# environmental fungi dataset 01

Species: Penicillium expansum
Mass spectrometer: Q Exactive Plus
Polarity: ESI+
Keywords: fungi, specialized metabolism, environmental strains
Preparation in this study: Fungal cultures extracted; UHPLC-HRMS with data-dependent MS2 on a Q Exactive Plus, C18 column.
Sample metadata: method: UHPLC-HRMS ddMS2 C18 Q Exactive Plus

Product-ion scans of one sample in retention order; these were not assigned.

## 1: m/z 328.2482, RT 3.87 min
328.2487 100
275.2011 28
205.1949 13
175.0968 18
159.1017 46
156.1383 13
135.1169 14
125.0964 12
121.1016 38
114.1281 58
109.1016 24
107.0863 17
105.0703 15
95.0861 55
93.0706 34
91.0547 14
83.0864 19
81.0706 34
79.0549 36
69.0709 21
67.0550 33
55.0551 28

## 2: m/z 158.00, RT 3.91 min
158.0026 2
148.0185 4
139.0183 4
130.0081 1
125.0028 100
121.0081 1
120.0238 1
111.0236 1
106.9924 28
102.0920 3
97.0082 47
78.9977 15
60.9874 1
57.0708 1

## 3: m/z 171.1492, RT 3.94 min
171.1493 100
153.1271 1
148.0186 7
147.9641 2
146.9612 1
144.9663 3
130.0082 3
128.9506 1
126.9555 3
125.0964 2
120.0240 1
111.0804 1
97.1013 2
97.0082 7
93.0578 1
89.0716 58
88.9530 1
83.0862 17
72.0452 55
69.0705 4
55.0551 11
53.9398 1

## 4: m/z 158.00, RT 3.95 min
158.0031 3
148.0186 4
139.0182 4
130.0081 1
125.0028 100
121.0082 2
120.0237 1
111.0236 1
106.9924 30
102.0918 3
97.0082 50
78.9977 17
60.9871 2

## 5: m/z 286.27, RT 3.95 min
268.2637 100
183.0905 2
104.0710 3
100.0762 8
86.0608 30
85.1018 2
74.9860 1
71.0863 7
58.0660 6
57.0709 9

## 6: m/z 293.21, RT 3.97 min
293.2115 100
275.2010 88
257.1902 14
209.1178 18
175.0968 15
163.1120 22
151.1119 23
149.0963 21
131.0857 12
121.1016 46
119.0860 8
107.0495 22
105.0704 19
95.0860 16
95.0498 46
93.0705 37
83.0862 22
81.0707 33
79.0551 31
69.0706 22
67.0549 25
55.0551 16

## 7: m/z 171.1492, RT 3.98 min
171.1494 100
148.0186 6
144.9662 4
143.0850 1
130.0081 3
129.0700 1
126.9556 4
120.0239 3
115.0757 1
107.0860 1
97.0081 5
94.0613 3
93.0580 3
92.0501 2
89.0716 61
88.9530 3
83.0863 15
78.9979 1
72.0452 61
69.0707 5
55.0552 11
53.9399 2

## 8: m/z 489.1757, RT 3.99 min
489.1761 98
443.1703 100
425.1592 46
397.1648 55
382.1418 7
379.1541 64
369.1710 22
364.1304 14
351.1596 18
349.1079 11
323.1638 13
205.0860 54
193.0862 34
191.0706 9
177.0912 10
175.0753 9
149.0962 8
131.0857 8
121.0649 15
95.0862 8
93.0704 14
91.0548 9

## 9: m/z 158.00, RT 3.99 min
158.0028 2
148.0184 3
139.0183 4
130.0081 1
125.0028 100
121.0079 2
120.0241 1
111.0237 1
106.9924 28
102.0919 3
97.0082 52
78.9978 16
60.9876 1
57.0709 2

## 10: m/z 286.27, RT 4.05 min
268.2636 100
118.0868 1
100.0763 18
86.0608 15
72.0815 2
71.0863 3
70.0658 3
58.0661 5
57.0708 6

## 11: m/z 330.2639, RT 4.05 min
295.2271 16
277.2164 100
259.2060 12
175.1482 4
175.0967 20
161.1334 4
149.1327 5
135.1170 4
121.1016 5
119.0859 4
111.0810 10
107.0860 4
99.0809 3
95.0861 13
93.0704 13
91.0548 4
83.0862 29
81.0708 21
79.0550 9
69.0708 11
67.0550 29
55.0552 10

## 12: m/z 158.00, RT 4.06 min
158.0029 3
148.0188 4
139.0183 4
130.0083 1
125.0028 100
121.0080 1
120.0240 1
111.0239 1
106.9925 26
102.0920 3
97.0082 46
84.0897 2
78.9978 15
60.9876 1
57.0708 1

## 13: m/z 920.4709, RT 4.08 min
920.4711 100
852.4063 4
522.9098 1
522.8300 1
390.1931 7
322.1331 1
307.6961 1
209.1501 1
193.0726 11
192.0645 1
185.0728 1
163.0624 2
157.1019 1
130.0654 33
91.0552 1
79.0546 1
74.0772 1

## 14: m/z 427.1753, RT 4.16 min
427.1755 34
381.1698 100
338.1512 9
337.1435 34
323.1282 8
321.1486 17
310.1199 2
308.1042 1
307.0964 5
295.0966 4
291.1004 2
243.1736 1

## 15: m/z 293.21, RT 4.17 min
293.2113 61
275.2008 100
257.1901 19
163.1120 32
149.0964 50
145.1013 20
133.1015 17
123.0809 30
121.1018 19
119.0859 18
105.0706 19
97.0654 41
95.0862 18
93.0706 29
91.0549 22
83.0862 22
81.0706 38
79.0549 28
69.0707 30
67.0551 34
55.0551 15
55.0187 23

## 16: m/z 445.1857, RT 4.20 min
445.1857 98
428.1787 5
399.1804 38
382.1729 8
381.1709 10
352.1282 6
207.1016 54
205.0862 100
195.1016 21
194.0940 79
193.0862 18
189.0909 7
179.0705 22
177.0908 16
161.0597 6
159.0807 8
152.0472 14
151.0756 5
149.0965 7
131.0857 6
93.0706 6
91.0550 7

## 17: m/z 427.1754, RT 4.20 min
427.1761 43
381.1701 100
363.1604 1
351.1243 2
341.1910 1
338.1521 9
337.1437 32
323.1288 9
321.1476 15
310.1215 1
308.1049 2
307.0974 4
295.0970 2
291.1029 1
243.1755 2

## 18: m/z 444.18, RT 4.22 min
444.1782 100
427.1757 30
398.1677 2
381.1701 48
380.1611 1
365.1401 2
355.1172 2
351.1224 19
300.3149 1
258.1258 1
206.0940 15
194.0944 2
193.0857 4
191.0708 8
179.0700 1
177.0537 2
175.0761 1
156.0767 1
152.0473 1
147.0804 1
136.0598 1
129.8325 1

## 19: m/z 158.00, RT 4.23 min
158.0029 2
148.0188 4
139.0181 4
130.0081 2
125.0028 100
121.0081 2
120.0239 1
111.0238 2
106.9924 29
102.0920 3
97.0082 48
78.9977 15
60.9875 2
57.0708 1

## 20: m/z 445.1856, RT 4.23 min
445.1855 100
427.1754 4
399.1806 42
382.1738 6
381.1691 11
207.1017 51
205.0861 92
195.1015 18
194.0939 66
193.0861 15
189.0913 5
179.0706 18
177.0909 13
161.0598 5
159.0808 7
152.0468 12
151.0757 5
149.0963 6
131.0861 9
105.0705 6
93.0705 6
91.0548 4

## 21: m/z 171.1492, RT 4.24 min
171.1493 100
148.0185 7
144.9658 1
130.0081 3
126.9555 2
125.0963 3
121.9507 1
120.0240 1
97.1017 1
97.0080 4
94.0611 1
93.0580 2
93.0530 1
92.0500 1
89.0716 54
88.9529 1
83.0862 15
79.0549 2
72.0452 59
69.0706 3
57.0708 1
55.0551 10

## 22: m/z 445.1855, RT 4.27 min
445.1854 100
399.1809 40
382.1741 7
381.1668 5
359.0288 6
207.1016 47
205.0863 86
195.1014 20
194.0939 74
193.0861 14
189.0919 5
179.0705 19
177.0914 12
167.0559 3
161.0600 5
159.0804 3
153.0547 4
152.0471 11
149.0960 5
131.0859 6
91.0583 7
73.0477 4

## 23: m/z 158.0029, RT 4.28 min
158.0030 3
148.0184 3
139.0182 4
130.0079 2
125.0028 100
121.0083 1
120.0241 2
111.0235 1
106.9924 28
102.0920 3
97.0082 50
78.9977 15
60.9875 1
57.0709 1

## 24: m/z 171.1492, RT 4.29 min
171.1493 100
148.0184 6
147.9626 1
144.9666 1
130.0081 2
129.9523 1
129.0701 1
128.9504 1
126.9557 3
120.0238 1
97.1016 1
97.0082 5
94.0613 1
93.0579 1
92.0501 1
89.0716 56
88.9530 1
83.0863 13
79.0548 1
72.0452 53
69.0705 4
55.0551 10

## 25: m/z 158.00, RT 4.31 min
158.0029 3
148.0187 4
139.0184 5
125.0028 100
121.0082 1
120.0237 1
111.0237 2
106.9925 27
102.0920 4
97.0082 48
78.9978 13
60.9875 1
57.0708 1

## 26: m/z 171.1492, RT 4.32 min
171.1493 100
148.0186 6
146.9613 1
144.9662 2
135.1171 1
130.0080 3
128.9511 1
126.9554 3
125.0963 3
120.0239 1
97.0081 5
95.0855 1
94.0612 1
93.0580 1
92.0502 1
89.0716 62
88.9531 1
83.0862 14
72.0452 59
69.0705 3
55.0551 11
53.9399 1

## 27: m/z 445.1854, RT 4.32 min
445.1855 100
399.1801 47
367.0816 4
359.0297 7
302.6856 4
243.7310 4
207.1019 41
205.0862 95
195.1022 18
194.0941 72
193.0858 9
179.0707 17
177.0916 8
167.0552 4
153.9800 4
153.9465 4
149.0962 5
121.0656 4
105.0701 5
91.0582 8
73.0474 7

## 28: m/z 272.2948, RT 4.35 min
272.2949 100
85.1017 2
71.0863 5
66.0911 2
62.0609 15
57.0708 11

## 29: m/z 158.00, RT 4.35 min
158.0029 2
148.0184 3
139.0183 4
130.0082 1
125.0028 100
121.0079 1
120.0241 1
111.0237 1
106.9924 27
102.0918 4
97.0082 50
95.0497 1
78.9977 13
60.9875 2

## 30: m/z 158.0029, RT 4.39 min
158.0030 2
148.0187 4
139.0184 4
130.0080 2
125.0028 100
121.0083 1
120.0241 1
111.0240 1
106.9924 27
102.0919 4
97.0082 46
78.9977 13
60.9875 1
57.0709 1
